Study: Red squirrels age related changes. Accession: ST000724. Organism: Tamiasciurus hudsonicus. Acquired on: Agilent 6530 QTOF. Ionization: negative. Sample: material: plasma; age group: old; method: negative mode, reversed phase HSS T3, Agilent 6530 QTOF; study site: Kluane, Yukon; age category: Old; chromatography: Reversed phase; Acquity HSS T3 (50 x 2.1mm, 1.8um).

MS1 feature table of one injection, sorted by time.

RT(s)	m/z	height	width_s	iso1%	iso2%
964	417.198	3.3e3	4	-	-
964	497.275	2.2e3	5	30	-
964	227.129	2.1e3	6	-	-
965	289.141	2.1e3	4	-	-
966	514.281	2.1e3	11	-	-
967	413.214	2.3e3	6	-	-
967	271.190	1.7e3	5	-	-
967	634.299	3.0e3	6	42	-
967	397.152	1.7e3	4	-	-
968	425.218	9.7e3	8	26	-
968	401.217	3.2e3	5	23	-
969	415.190	1.0e4	8	23	-
969	443.226	2.2e3	10	42	-
969	417.195	4.8e3	8	28	-
970	242.946	1.8e3	40	-	-
971	257.176	6.9e3	5	14	-
971	533.238	1.9e3	5	23	-
972	497.276	4.9e3	5	33	-
975	269.838	1.8e3	43	-	-
976	381.193	3.9e3	3	22	19
976	347.187	3.5e3	5	27	-
977	345.228	5.8e3	4	-	-
977	265.849	2.0e3	6	-	-
977	371.251	1.9e3	8	-	-
977	439.244	1.9e3	9	-	-
977	401.216	4.1e3	7	26	-
977	449.274	3.9e3	8	26	-
978	409.217	1.7e3	4	-	-
978	367.211	2.1e3	26	-	-
979	351.216	2.3e3	17	-	-
979	272.186	2.0e3	5	-	-
979	294.183	1.9e3	6	-	-
981	345.170	2.5e3	4	27	-
981	329.233	2.2e3	5	-	-
981	491.301	8.4e3	5	34	9
983	323.186	2.1e3	6	-	-
985	365.198	4.5e3	8	21	-
985	425.215	1.8e3	19	32	-
988	634.300	9.1e3	5	32	-
988	596.284	1.7e3	5	46	-
989	379.212	4.0e3	5	25	-
989	564.267	2.8e3	6	45	47
989	624.272	1.7e3	6	41	-
989	164.926	1.9e3	300	-	-
991	449.273	2.8e3	10	33	-
992	415.196	2.2e3	17	-	-
993	628.345	3.2e3	7	-	-
994	311.143	2.3e3	5	-	-
994	436.007	1.7e3	5	-	-
994	438.004	1.6e3	4	22	-
994	343.155	5.7e3	5	24	-
994	651.338	3.3e3	5	48	-
994	476.245	2.0e3	5	-	-
995	514.285	4.3e3	7	40	13
995	333.126	2.2e3	6	27	-
995	134.865	1.7e3	88	-	-
995	612.315	3.9e3	6	30	13
995	337.202	2.2e3	6	24	-
996	323.185	2.5e3	8	26	-
997	427.201	4.5e3	6	-	-
997	395.207	2.9e3	18	28	-
997	441.213	1.9e3	5	-	-
997	463.211	1.9e3	18	-	-
997	431.182	2.2e3	6	-	-
998	413.217	2.5e3	19	27	-
999	239.128	3.5e3	5	-	-
1001	369.228	1.0e4	27	26	-
1001	223.132	1.7e3	6	-	-
1001	511.255	2.2e3	7	33	-
1002	299.186	3.0e3	5	-	-
1002	134.892	1.8e3	40	-	-
1002	347.187	2.0e3	16	-	-
1003	229.145	9.9e3	5	14	-
1003	211.134	2.3e3	4	-	-
1004	349.202	3.6e3	29	-	-
1005	365.228	3.0e3	3	-	-
1005	239.128	7.8e3	5	-	-
1006	239.130	7.2e3	6	15	-
1006	323.186	6.1e3	6	25	-
1006	399.230	1.7e3	6	-	-
1006	231.159	1.6e3	5	-	-
1007	629.350	2.2e3	8	32	-
1008	628.346	7.3e3	9	-	-
1008	596.320	6.1e3	5	34	11
1009	594.304	5.8e3	5	27	-
1009	637.358	9.1e3	5	35	11
1009	405.210	3.0e3	5	23	-
1009	345.226	2.4e3	6	26	-
1011	365.201	2.6e3	5	23	-
1012	578.273	2.1e3	5	31	-
1012	265.852	1.7e3	106	-	-
1013	255.159	3.2e3	5	23	-
1013	431.226	2.4e3	5	-	-
1013	334.210	2.0e3	9	-	-
1014	498.289	1.7e3	19	-	-
1015	347.215	2.1e3	4	31	-
1015	509.263	1.7e3	6	-	-
1016	653.354	1.8e3	6	-	-
1016	304.155	3.7e3	5	32	-
1016	636.315	2.9e3	7	-	-
1017	365.209	8.7e3	20	23	42
1017	454.099	2.1e3	11	-	-
1017	465.210	1.7e3	6	-	-
1017	397.221	7.3e3	5	24	-
1017	387.191	3.6e3	9	23	-
1018	333.207	8.1e3	10	-	-
1018	596.321	6.2e3	6	31	12
1018	429.203	1.9e3	9	-	-
1020	411.166	6.9e3	5	22	-
1021	401.143	2.6e3	3	-	-
1021	379.156	2.1e3	5	-	-
1022	530.278	2.4e3	9	43	-
1022	427.226	2.0e3	6	-	-
1023	628.346	5.7e3	6	34	7
1023	330.179	3.6e3	4	-	-
1024	637.356	2.7e3	5	-	-
1024	395.204	1.7e3	11	-	-
1024	403.211	6.0e3	5	27	-
1024	594.304	3.0e3	6	39	-
1024	371.203	2.8e3	5	28	46
1024	393.186	2.1e3	6	25	-
1025	327.217	8.7e3	9	22	-
1025	431.226	5.3e3	4	26	-
1026	413.216	4.0e3	5	32	-
1027	185.118	6.5e3	9	14	-
1027	239.129	4.3e3	5	16	-
1027	636.318	2.2e3	7	-	-
1027	285.205	2.0e3	11	-	-
1028	339.216	1.8e3	5	30	-
1028	201.149	1.6e3	5	-	-
1029	345.206	2.6e3	3	24	-
1031	417.201	1.9e3	4	30	-
1031	227.129	6.2e3	4	15	-
1032	397.220	5.9e3	13	23	-
1032	295.114	3.0e3	6	-	-
1032	628.347	6.0e3	6	35	9
1033	331.240	3.6e3	6	-	-
1033	513.284	2.1e3	12	-	-
1034	215.165	8.2e3	5	19	-
1034	360.173	2.4e3	4	-	-
1034	439.194	2.1e3	4	-	-
1034	509.273	1.9e3	23	-	-
1034	301.202	1.1e4	5	18	-
1034	323.183	1.9e3	7	-	-
1035	273.150	6.2e3	6	-	-
1035	514.285	3.6e3	9	-	-
1036	351.217	4.4e3	8	23	-
1037	512.268	2.2e3	9	-	-
1037	506.253	4.8e3	5	30	11
1037	634.301	2.2e3	6	39	-
1038	319.176	7.5e3	5	20	-
1038	331.193	8.4e3	4	23	-
1038	309.207	2.3e3	7	25	-
1039	389.089	6.8e3	11	26	-
1041	347.187	3.5e3	7	33	-
1041	327.217	7.8e3	8	22	-
1041	255.079	1.9e3	6	23	42
1042	353.230	1.7e3	4	-	-
1042	415.224	1.7e3	11	-	-
1043	215.869	2.4e3	342	-	-
1044	387.192	1.9e3	8	-	-
1045	618.306	2.2e3	6	42	-
1046	381.226	3.8e3	5	33	17
1046	403.211	3.7e3	5	-	-
1046	427.163	1.7e3	12	-	-
1047	175.023	3.4e3	23	-	-
1048	515.216	1.9e3	4	-	-
1048	427.229	1.7e3	7	-	-
1048	309.171	9.9e3	5	19	-
1048	638.331	1.9e3	18	-	-
1048	662.293	1.6e3	9	-	-
1049	349.204	3.6e3	21	31	-
1049	387.198	2.0e3	5	20	-
1050	255.121	5.1e3	5	14	-
1050	245.091	2.3e3	7	-	-
1050	247.088	1.8e3	3	-	-
1050	586.280	1.8e3	8	-	-
1051	584.277	3.2e3	8	-	-
1052	365.214	1.8e3	10	-	-
1052	323.195	1.8e3	9	27	-
1053	355.209	2.0e3	10	-	-
1054	211.134	5.5e3	5	19	-
1054	401.198	2.3e3	6	-	-
1055	293.176	1.1e4	6	23	-
1057	388.269	1.7e3	7	-	-
1057	397.220	1.8e3	25	-	-
1058	469.228	4.7e3	12	32	-
1058	397.153	2.9e3	6	22	-
1060	506.253	5.0e3	6	40	-
1060	309.204	2.4e3	4	-	-
1060	541.334	1.9e3	6	40	-
1060	636.316	1.7e3	7	42	-
1061	415.212	3.2e3	6	31	46
1062	584.277	2.6e3	5	36	-
1062	498.288	2.4e3	16	-	-
1065	495.259	4.4e3	5	29	-
1065	315.182	2.0e3	5	-	-
1066	325.201	2.6e3	11	26	-
1066	596.320	7.4e3	7	-	-
1066	586.291	1.7e3	4	-	-
